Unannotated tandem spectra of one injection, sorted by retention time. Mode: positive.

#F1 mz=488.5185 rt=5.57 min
93.083=25, 111.040=18, 147.085=19, 159.049=18, 169.135=17,
199.120=18, 233.186=17, 241.055=18, 269.019=18, 277.221=22,
313.799=18, 346.659=18, 378.178=18, 383.151=21, 419.185=18,
436.205=18, 471.335=100, 485.256=17

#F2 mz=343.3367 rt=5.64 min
93.070=54, 131.084=46, 141.065=62, 142.076=46, 143.085=59,
152.049=50, 155.090=62, 181.098=63, 197.138=57, 207.129=51,
213.135=66, 220.146=50, 230.097=56, 280.091=54, 284.122=50,
323.210=49, 324.295=48, 325.209=100

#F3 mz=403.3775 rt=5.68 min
178.094=21, 179.066=100, 219.098=30, 225.045=17, 229.119=30,
230.165=26, 231.131=38, 245.116=18, 259.130=28, 273.144=18,
274.151=26, 275.158=20, 315.151=41, 316.157=21, 359.190=15,
371.221=18, 385.233=23, 401.233=28

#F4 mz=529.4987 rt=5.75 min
145.050=5, 148.090=5, 220.090=5, 283.070=5, 321.071=7,
352.251=5, 355.156=6, 373.164=6, 379.267=5, 389.281=6,
400.246=6, 432.272=100, 433.277=33, 434.281=12, 442.156=5,
483.133=5, 527.257=6, 527.317=5

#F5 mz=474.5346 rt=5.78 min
109.065=8, 118.070=9, 118.869=9, 123.043=9, 144.099=13,
168.096=8, 228.063=8, 230.088=8, 232.169=8, 236.150=100,
237.153=34, 238.193=8, 360.258=11, 377.196=9, 407.052=10,
419.177=9, 456.362=12, 469.971=8

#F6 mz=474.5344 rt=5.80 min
140.068=6, 147.084=6, 162.109=23, 167.091=7, 205.160=7,
206.065=7, 224.958=7, 236.149=100, 237.152=14, 259.092=7,
308.198=7, 346.234=19, 350.177=10, 401.237=9, 414.682=7,
425.245=7, 443.286=12, 456.367=11

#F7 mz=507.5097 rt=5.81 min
122.058=43, 123.039=14, 140.070=100, 189.161=14, 237.122=21,
328.222=17, 333.260=11, 346.239=86, 347.236=23, 378.260=49,
379.264=20, 425.281=20, 426.288=13, 443.290=34, 444.291=29,
458.309=11, 475.315=28, 476.316=15

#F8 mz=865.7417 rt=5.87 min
243.085=33, 383.128=31, 419.240=59, 477.259=32, 483.190=31,
489.170=29, 536.220=37, 553.216=67, 565.235=43, 577.228=100,
593.249=37, 661.311=35, 731.374=30, 732.355=40, 743.365=62,
777.363=39, 831.464=36, 863.451=68

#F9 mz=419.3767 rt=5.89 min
147.039=14, 194.086=13, 219.099=100, 221.116=28, 233.112=14,
245.117=14, 247.128=20, 259.130=30, 263.124=18, 273.143=24,
285.147=19, 286.150=13, 331.153=29, 345.205=14, 371.180=15,
383.216=33, 402.226=15, 417.223=14

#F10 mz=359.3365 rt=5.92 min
91.992=7, 111.078=7, 125.066=7, 131.084=9, 135.078=9,
153.019=7, 157.085=13, 163.067=9, 166.085=8, 168.094=7,
179.068=8, 189.085=19, 225.122=7, 230.126=100, 231.131=8,
247.130=12, 257.146=7, 271.136=11

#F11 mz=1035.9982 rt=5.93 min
432.271=30, 433.273=11, 529.325=100, 530.328=31, 531.328=7,
532.343=3

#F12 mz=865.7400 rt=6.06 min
395.126=54, 435.236=90, 443.316=51, 495.199=55, 513.189=100,
516.334=60, 523.254=60, 525.199=63, 537.195=63, 592.247=54,
606.307=51, 621.279=70, 703.344=50, 743.357=72, 745.361=55,
833.472=50, 863.437=97, 863.497=62

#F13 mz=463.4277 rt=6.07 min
131.031=57, 149.062=55, 158.994=97, 168.980=58, 257.950=89,
258.027=65, 260.070=60, 266.143=55, 295.189=64, 340.202=57,
355.157=100, 391.725=71, 417.223=73, 420.285=69, 425.257=56,
446.266=60, 460.797=69, 461.917=61

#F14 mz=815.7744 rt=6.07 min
175.070=7, 177.086=5, 179.067=8, 207.102=7, 219.096=33,
220.099=5, 223.123=5, 235.095=4, 273.144=8, 287.162=10,
313.137=4, 331.152=16, 385.232=5, 419.182=8, 419.240=100,
420.243=31, 421.252=7, 435.215=4

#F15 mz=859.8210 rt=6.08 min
184.071=87, 237.080=48, 243.937=52, 253.144=56, 303.167=54,
341.863=51, 359.111=54, 365.147=54, 371.678=53, 387.131=50,
419.241=53, 441.173=61, 463.200=50, 513.190=48, 537.208=82,
673.335=100, 677.414=52, 856.599=61

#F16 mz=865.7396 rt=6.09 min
213.114=27, 301.093=39, 351.144=27, 355.144=28, 383.153=37,
455.190=26, 467.182=29, 468.192=28, 513.193=44, 537.196=100,
539.199=27, 592.244=29, 622.312=28, 647.326=48, 662.321=33,
666.318=26, 737.326=33, 831.444=35

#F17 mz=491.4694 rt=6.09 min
132.099=18, 143.024=22, 177.067=21, 219.123=22, 220.087=17,
223.144=18, 246.977=18, 248.124=100, 261.253=25, 266.171=25,
287.162=17, 313.282=28, 314.277=18, 332.289=20, 338.158=20,
361.691=25, 395.219=17, 437.745=17

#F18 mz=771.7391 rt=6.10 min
179.066=76, 187.112=44, 197.040=54, 200.104=45, 215.097=45,
219.097=76, 224.103=46, 227.187=48, 314.173=52, 337.207=45,
344.241=45, 395.237=84, 403.245=74, 404.249=55, 419.239=100,
420.240=64, 438.172=46, 729.150=54

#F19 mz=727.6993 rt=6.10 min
100.997=81, 189.091=67, 279.163=67, 283.140=72, 297.090=73,
305.914=78, 321.149=81, 334.232=66, 361.018=76, 361.105=85,
382.155=72, 385.231=72, 419.233=100, 551.292=67, 551.357=81,
597.223=81, 643.276=67, 725.501=72

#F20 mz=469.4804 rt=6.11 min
61.035=6, 130.086=27, 131.090=8, 155.144=6, 166.122=10,
212.125=9, 226.144=7, 226.178=13, 227.184=6, 244.153=100,
245.160=19, 263.142=6, 335.190=6, 338.121=8, 340.245=25,
341.256=11, 442.132=6, 467.258=7

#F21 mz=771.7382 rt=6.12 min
95.046=60, 160.050=57, 209.093=58, 243.145=57, 258.120=56,
269.085=58, 295.258=60, 321.146=57, 327.154=64, 394.231=67,
401.240=69, 403.242=80, 419.238=95, 420.233=100, 455.211=60,
464.269=59, 579.309=60, 623.361=59

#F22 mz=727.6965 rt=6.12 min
105.073=100, 133.071=78, 201.088=81, 209.084=81, 307.005=85,
309.202=79, 339.678=78, 364.251=78, 385.216=88, 395.184=88,
397.795=86, 406.234=83, 444.247=85, 480.177=79, 558.323=81,
575.135=81, 656.440=81, 724.422=79

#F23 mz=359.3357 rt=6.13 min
131.086=17, 143.070=25, 147.114=14, 149.057=24, 173.131=13,
175.107=57, 190.095=100, 207.100=25, 208.101=14, 219.100=35,
220.101=15, 271.128=16, 297.183=20, 315.197=19, 318.240=15,
341.204=27, 343.224=16, 357.203=16

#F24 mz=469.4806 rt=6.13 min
130.087=20, 165.127=7, 198.148=8, 198.187=10, 226.142=21,
226.176=22, 227.161=8, 240.213=8, 244.154=100, 245.158=37,
247.161=7, 292.220=8, 298.134=8, 315.183=9, 340.247=12,
341.249=12, 437.298=13, 449.261=7

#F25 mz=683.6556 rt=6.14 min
117.069=79, 179.094=79, 203.043=84, 210.099=79, 233.114=84,
254.119=95, 271.300=79, 326.187=86, 330.159=90, 345.228=88,
369.266=79, 371.158=100, 381.145=81, 407.181=93, 431.721=84,
518.157=95, 573.181=81, 638.320=90

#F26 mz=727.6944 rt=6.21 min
131.077=71, 171.064=100, 223.102=71, 245.118=82, 257.137=76,
305.176=82, 317.173=74, 341.175=67, 359.215=82, 391.194=67,
403.014=68, 404.189=71, 431.256=71, 435.224=67, 583.689=91,
642.357=91, 706.307=79, 724.772=71

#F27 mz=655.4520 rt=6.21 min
214.044=15, 313.121=16, 313.283=16, 317.209=27, 323.109=17,
509.219=31, 519.203=17, 520.212=21, 523.236=21, 524.255=24,
537.213=24, 553.207=19, 553.269=15, 568.232=100, 569.234=47,
570.237=25, 653.260=20, 653.361=19

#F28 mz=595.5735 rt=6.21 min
129.078=65, 183.104=71, 220.973=68, 223.200=73, 279.191=73,
292.994=94, 301.150=74, 306.286=84, 313.269=66, 335.290=68,
367.168=85, 376.037=79, 391.382=79, 394.222=71, 413.249=85,
428.216=100, 491.210=76, 555.753=73

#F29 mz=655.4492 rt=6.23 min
257.046=25, 363.313=25, 390.203=20, 404.194=20, 415.149=25,
509.221=47, 510.219=34, 525.237=24, 545.217=21, 551.224=21,
568.232=100, 569.227=26, 570.237=31, 580.237=24, 582.209=23,
635.250=24, 653.257=45, 653.372=24

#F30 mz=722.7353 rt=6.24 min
110.077=76, 135.079=65, 163.072=61, 249.943=71, 251.124=76,
265.194=61, 274.105=58, 327.142=59, 335.178=68, 341.200=65,
360.220=75, 377.254=69, 385.233=88, 387.249=100, 423.190=88,
553.294=61, 709.401=66, 719.549=60

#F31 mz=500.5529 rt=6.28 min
121.072=11, 132.073=11, 163.143=10, 181.015=10, 196.118=9,
198.093=10, 227.124=9, 236.148=100, 237.082=11, 237.154=10,
243.098=10, 257.123=10, 295.202=9, 445.178=9, 457.327=9,
482.237=9, 482.383=13, 497.315=9

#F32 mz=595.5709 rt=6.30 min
97.102=57, 133.067=47, 137.070=50, 170.093=47, 183.103=57,
221.076=47, 235.104=48, 257.187=46, 271.164=48, 293.182=51,
332.135=51, 357.141=47, 398.040=61, 509.270=100, 517.332=46,
550.844=54, 584.657=56, 586.289=46

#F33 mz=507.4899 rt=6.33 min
155.076=40, 171.076=40, 172.066=39, 197.089=46, 199.094=43,
214.050=52, 221.124=50, 239.095=61, 255.123=43, 290.059=39,
335.025=39, 335.185=52, 353.199=100, 378.767=49, 387.155=48,
425.266=42, 447.205=43, 474.230=54

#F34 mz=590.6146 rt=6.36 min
107.084=30, 133.084=40, 191.139=33, 247.226=48, 258.189=30,
275.031=30, 303.226=33, 335.101=33, 335.249=33, 337.232=42,
344.203=36, 433.247=39, 447.263=34, 505.219=33, 509.264=32,
527.241=30, 573.408=100, 574.404=62

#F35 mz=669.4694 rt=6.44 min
211.063=8, 337.235=19, 353.199=7, 359.216=10, 504.214=8,
523.233=9, 533.216=16, 539.227=17, 553.244=48, 554.248=40,
555.252=12, 565.243=19, 567.224=55, 568.226=25, 582.247=100,
583.250=39, 584.253=10, 667.240=8

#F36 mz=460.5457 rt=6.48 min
111.042=54, 127.038=38, 134.141=39, 136.991=37, 167.106=41,
169.019=40, 171.070=38, 199.093=73, 219.095=100, 337.160=53,
338.170=40, 359.219=52, 361.244=39, 367.184=38, 368.653=38,
377.193=54, 442.328=48, 447.070=38

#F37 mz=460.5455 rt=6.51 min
177.082=78, 177.117=79, 199.094=79, 211.024=79, 213.064=88,
215.091=81, 220.092=90, 251.055=78, 257.037=91, 310.031=86,
310.122=90, 329.165=88, 337.167=81, 359.228=88, 406.422=93,
418.701=83, 421.176=100, 425.811=81

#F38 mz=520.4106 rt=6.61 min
135.044=69, 149.100=64, 158.998=59, 169.080=64, 221.855=67,
237.036=60, 263.130=93, 329.179=66, 338.111=66, 379.064=79,
400.856=60, 403.050=60, 439.067=91, 441.073=77, 463.199=74,
478.233=59, 502.280=64, 518.372=100

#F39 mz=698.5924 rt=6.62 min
135.118=12, 155.994=10, 189.163=10, 325.208=10, 329.197=10,
349.257=10, 385.187=10, 388.285=10, 394.171=10, 400.872=12,
427.237=10, 432.274=100, 433.275=29, 434.284=12, 464.131=11,
478.730=10, 555.875=10, 681.332=10

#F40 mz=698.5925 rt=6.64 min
129.069=7, 147.083=7, 184.072=7, 215.155=8, 227.111=7,
237.149=7, 337.101=7, 406.290=13, 432.272=100, 433.276=27,
446.337=7, 452.370=8, 511.212=8, 543.206=8, 567.235=8,
611.257=7, 651.432=8, 695.340=8

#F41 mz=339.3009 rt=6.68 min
121.100=52, 149.086=43, 159.096=48, 202.033=43, 207.104=47,
207.142=50, 227.066=94, 235.127=51, 237.146=90, 259.287=51,
300.863=49, 319.225=80, 319.279=51, 321.241=77, 326.084=48,
334.926=66, 337.104=98, 337.230=100

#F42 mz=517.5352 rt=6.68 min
106.981=68, 132.098=79, 185.013=64, 208.065=66, 211.108=72,
223.176=92, 229.047=76, 252.105=72, 253.083=58, 256.061=57,
299.037=61, 317.184=78, 361.096=59, 378.301=62, 383.264=71,
420.089=62, 421.208=100, 511.288=68

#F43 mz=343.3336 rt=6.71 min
120.090=33, 143.070=37, 161.960=34, 175.071=31, 177.130=35,
191.136=29, 207.113=40, 256.908=33, 263.114=29, 267.132=29,
293.109=31, 301.129=29, 302.167=35, 304.366=34, 323.207=38,
328.229=33, 341.210=100, 341.276=55

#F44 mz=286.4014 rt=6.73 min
73.951=26, 97.100=32, 108.085=28, 137.100=28, 171.987=40,
195.168=31, 209.085=27, 209.117=26, 213.159=26, 216.180=26,
238.078=32, 243.072=26, 243.180=29, 248.111=27, 249.175=28,
268.154=36, 284.295=28, 284.331=100

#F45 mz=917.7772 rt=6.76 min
48.060=55, 147.114=73, 151.043=55, 201.092=57, 226.961=70,
236.147=61, 324.186=63, 357.189=57, 367.171=55, 429.173=55,
443.030=57, 445.217=55, 569.241=65, 591.251=71, 694.352=57,
719.355=55, 789.992=100, 914.596=70

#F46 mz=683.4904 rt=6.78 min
224.084=11, 258.103=11, 321.180=11, 533.212=25, 535.197=11,
537.218=13, 537.322=14, 540.230=17, 553.240=40, 553.319=12,
554.246=31, 565.242=15, 567.227=46, 582.246=100, 583.244=49,
584.252=21, 595.219=17, 653.669=11

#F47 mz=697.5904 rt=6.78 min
166.055=8, 191.147=12, 202.144=9, 234.146=9, 266.053=9,
295.120=9, 309.208=9, 357.148=12, 388.281=14, 400.247=11,
432.268=100, 433.273=28, 446.358=9, 496.193=9, 635.231=8,
653.262=8, 681.342=9, 682.169=11

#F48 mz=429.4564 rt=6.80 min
97.969=48, 143.073=61, 175.109=50, 228.068=50, 244.016=49,
247.133=54, 248.140=52, 256.096=100, 267.086=57, 303.152=50,
318.142=48, 327.155=88, 345.174=48, 357.129=49, 359.163=56,
368.225=51, 412.327=57, 427.295=50

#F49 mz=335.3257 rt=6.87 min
157.102=7, 161.093=5, 177.119=5, 195.100=6, 204.149=5,
207.096=11, 223.133=8, 232.087=6, 233.149=7, 234.157=100,
235.127=12, 235.160=11, 261.142=8, 275.161=24, 276.168=7,
312.189=5, 315.174=5, 333.203=6

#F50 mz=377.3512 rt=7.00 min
120.055=39, 151.040=47, 159.078=46, 161.095=38, 177.132=47,
185.077=38, 187.071=49, 197.139=41, 203.107=41, 223.131=39,
225.124=39, 259.079=46, 262.150=45, 300.197=47, 300.777=39,
333.202=42, 337.264=40, 375.244=100

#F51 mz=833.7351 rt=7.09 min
243.080=24, 301.087=32, 333.208=29, 373.108=44, 411.163=33,
453.172=25, 455.190=24, 567.238=24, 567.438=29, 578.300=31,
587.284=24, 623.310=31, 645.355=28, 657.285=25, 735.380=28,
745.369=26, 829.441=23, 831.444=100

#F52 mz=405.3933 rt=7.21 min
135.061=51, 178.095=45, 187.093=55, 203.188=52, 213.158=45,
217.122=48, 219.135=46, 232.142=55, 265.157=49, 284.206=50,
293.176=67, 330.155=54, 333.181=51, 379.395=47, 399.213=75,
403.245=100, 403.281=76, 403.695=48

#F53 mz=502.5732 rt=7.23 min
87.041=26, 97.049=29, 101.063=32, 123.041=30, 165.030=27,
231.001=30, 236.148=100, 237.148=29, 242.197=30, 266.256=27,
267.052=28, 294.216=33, 305.171=29, 322.067=28, 352.154=31,
381.211=29, 486.495=29, 492.252=28

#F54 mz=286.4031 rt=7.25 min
73.036=22, 78.897=26, 108.895=20, 111.084=22, 144.090=25,
156.956=22, 195.000=30, 198.024=21, 218.920=22, 220.939=31,
228.871=26, 248.101=23, 257.140=22, 260.103=35, 267.186=31,
268.304=22, 269.098=28, 284.330=100

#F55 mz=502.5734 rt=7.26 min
97.106=19, 121.099=18, 144.103=24, 159.042=22, 163.004=21,
181.987=21, 195.103=20, 200.127=22, 218.138=19, 236.149=100,
237.156=33, 270.046=22, 366.274=19, 370.142=22, 380.167=19,
435.247=20, 440.415=22, 484.395=26

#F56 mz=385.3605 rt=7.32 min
150.161=9, 209.113=9, 257.153=18, 261.146=9, 262.151=12,
295.176=10, 298.192=45, 314.188=9, 327.194=16, 328.197=10,
338.181=10, 339.192=100, 340.193=19, 363.056=11, 365.282=9,
367.220=31, 368.224=10, 383.225=10

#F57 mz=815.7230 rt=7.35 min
301.087=51, 319.122=46, 321.125=49, 369.262=39, 375.137=55,
391.174=100, 416.160=39, 423.160=48, 429.216=61, 435.251=46,
443.223=47, 455.197=46, 469.215=46, 615.326=93, 649.330=51,
691.364=41, 727.352=74, 813.507=54

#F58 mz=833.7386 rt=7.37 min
301.084=42, 315.107=45, 395.129=26, 491.264=64, 553.222=40,
575.243=45, 593.263=27, 607.303=47, 617.256=82, 633.326=100,
634.325=40, 687.343=26, 705.343=60, 727.364=26, 745.377=54,
747.391=28, 799.464=40, 831.445=26

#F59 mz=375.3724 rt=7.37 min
134.999=58, 147.077=100, 161.092=78, 163.146=77, 174.062=62,
189.165=83, 191.072=70, 220.939=72, 249.042=61, 300.061=69,
305.991=62, 306.322=86, 328.206=67, 336.816=62, 351.225=59,
360.285=67, 373.169=77, 373.236=64

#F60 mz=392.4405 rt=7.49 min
136.072=39, 147.053=30, 151.096=30, 165.135=36, 176.119=28,
192.137=75, 221.172=78, 222.177=50, 223.068=30, 236.163=61,
238.179=30, 249.140=27, 250.177=53, 250.215=31, 265.199=30,
290.204=33, 352.181=35, 374.300=100

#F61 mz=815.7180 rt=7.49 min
155.023=21, 167.023=24, 209.073=23, 279.117=25, 301.088=50,
315.099=29, 319.116=21, 337.234=31, 373.111=23, 429.183=25,
455.183=29, 471.237=31, 483.230=22, 527.233=31, 569.295=28,
727.374=24, 781.446=26, 813.496=100

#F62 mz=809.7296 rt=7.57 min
184.071=40, 321.176=40, 389.225=42, 401.172=40, 415.157=43,
416.169=38, 425.115=40, 484.203=42, 497.196=38, 498.196=40,
509.200=43, 541.294=53, 557.286=39, 569.288=66, 597.290=56,
651.373=46, 693.375=59, 711.388=100

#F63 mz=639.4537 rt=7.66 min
181.022=20, 201.060=22, 259.116=26, 267.160=22, 312.153=21,
337.069=21, 337.241=32, 373.185=24, 375.314=21, 400.235=52,
410.227=20, 494.214=21, 507.232=25, 537.209=20, 552.238=100,
553.242=37, 637.438=20, 639.458=39

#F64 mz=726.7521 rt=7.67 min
138.097=21, 144.103=20, 225.162=23, 236.150=69, 237.188=23,
247.093=21, 267.163=27, 285.170=37, 315.134=20, 374.300=79,
470.276=71, 474.382=25, 488.286=100, 489.288=39, 708.504=73,
709.512=23, 710.518=25, 722.475=21

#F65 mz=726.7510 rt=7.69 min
144.100=18, 199.093=19, 236.146=39, 271.058=17, 275.145=18,
373.202=22, 374.304=26, 456.364=24, 457.364=21, 470.273=42,
474.383=35, 476.396=18, 480.366=19, 488.282=100, 490.295=17,
705.437=20, 708.504=58, 709.494=21

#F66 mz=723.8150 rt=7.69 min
144.104=18, 163.073=17, 179.121=17, 236.148=59, 258.201=18,
261.186=17, 389.195=22, 423.242=17, 425.197=18, 457.367=21,
470.274=39, 471.279=17, 474.382=56, 475.385=25, 488.287=100,
489.280=26, 694.848=17, 708.507=24

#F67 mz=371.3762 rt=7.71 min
100.079=28, 122.970=31, 142.937=31, 149.131=27, 181.099=28,
183.046=30, 205.083=100, 219.094=30, 229.145=34, 234.020=28,
257.102=30, 273.177=73, 293.207=28, 309.219=43, 327.183=28,
334.749=28, 341.118=30, 369.250=47

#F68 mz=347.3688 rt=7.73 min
129.992=55, 133.103=60, 171.142=66, 175.074=65, 175.114=65,
181.078=57, 219.100=77, 220.111=57, 225.051=59, 261.183=65,
263.187=55, 267.164=77, 270.327=75, 296.114=72, 299.049=65,
307.033=52, 323.150=60, 345.234=100

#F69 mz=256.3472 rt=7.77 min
110.975=81, 128.950=60, 160.123=90, 165.163=81, 167.885=69,
198.033=76, 202.980=76, 203.119=88, 208.176=72, 212.911=69,
243.217=100, 250.848=74

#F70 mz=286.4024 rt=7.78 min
123.116=49, 141.077=63, 209.087=82, 220.933=45, 248.970=51,
267.163=51, 284.277=45, 284.335=100

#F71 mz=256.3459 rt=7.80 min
64.062=78, 95.087=100, 102.094=81, 121.099=90, 123.027=98,
133.064=66, 143.082=74, 164.144=90, 165.130=78, 179.958=64,
188.001=84, 189.159=69, 189.992=78, 218.911=84, 227.131=76,
228.158=66, 234.194=64, 239.144=83

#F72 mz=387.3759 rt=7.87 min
135.080=15, 181.084=10, 217.118=50, 218.125=10, 219.091=10,
221.118=9, 229.118=8, 257.149=9, 258.157=100, 259.161=25,
260.168=9, 261.144=11, 275.157=16, 289.177=8, 299.161=86,
300.163=13, 369.238=20, 370.246=9

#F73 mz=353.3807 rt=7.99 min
149.091=10, 194.126=12, 208.110=8, 218.123=9, 249.145=100,
250.147=29, 279.235=8, 295.195=10, 313.209=8, 313.277=8,
313.980=10, 314.203=9, 332.228=9, 333.237=17, 336.229=9,
350.254=16, 350.759=27, 351.250=60

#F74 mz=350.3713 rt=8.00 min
112.031=37, 135.115=27, 139.111=38, 146.061=27, 158.105=31,
218.173=30, 223.050=38, 223.132=28, 248.142=28, 249.144=94,
258.188=29, 274.153=29, 295.195=100, 301.673=28, 313.268=35,
332.224=28, 347.232=30, 348.259=59

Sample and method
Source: Cyanobacteria
Acquired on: maXis
Study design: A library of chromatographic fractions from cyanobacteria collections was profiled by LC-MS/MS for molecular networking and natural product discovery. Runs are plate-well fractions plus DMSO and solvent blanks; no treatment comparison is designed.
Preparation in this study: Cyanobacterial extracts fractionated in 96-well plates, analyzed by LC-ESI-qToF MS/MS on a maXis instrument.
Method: LC-ESI-qToF MS/MS, maXis
Study: Cyanobacteria
Repository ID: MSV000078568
